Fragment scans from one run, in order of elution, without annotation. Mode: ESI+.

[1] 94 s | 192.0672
105.070: 29, 133.065: 100

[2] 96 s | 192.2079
105.070: 28, 133.065: 100

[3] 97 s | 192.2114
105.070: 28, 133.065: 100

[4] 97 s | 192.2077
105.070: 28, 133.065: 100

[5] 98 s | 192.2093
105.070: 27, 133.065: 100

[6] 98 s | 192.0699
105.070: 29, 133.065: 100

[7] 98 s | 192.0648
105.070: 27, 133.065: 100

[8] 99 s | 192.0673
105.070: 27, 133.065: 100

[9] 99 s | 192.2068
105.070: 29, 133.065: 100

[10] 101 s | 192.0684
105.070: 27, 133.065: 100

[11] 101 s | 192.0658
105.070: 28, 133.065: 100

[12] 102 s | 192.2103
105.070: 28, 133.065: 100

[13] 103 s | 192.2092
105.070: 26, 133.065: 100

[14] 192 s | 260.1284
173.060: 22, 201.055: 19, 260.128: 100

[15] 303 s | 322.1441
235.076: 27, 263.071: 100, 322.144: 27

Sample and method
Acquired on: Q Exactive
Study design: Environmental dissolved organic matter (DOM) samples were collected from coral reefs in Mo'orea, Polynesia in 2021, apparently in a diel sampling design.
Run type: blank
Data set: Moorea2021 Diel PearlJam Recharge
Repository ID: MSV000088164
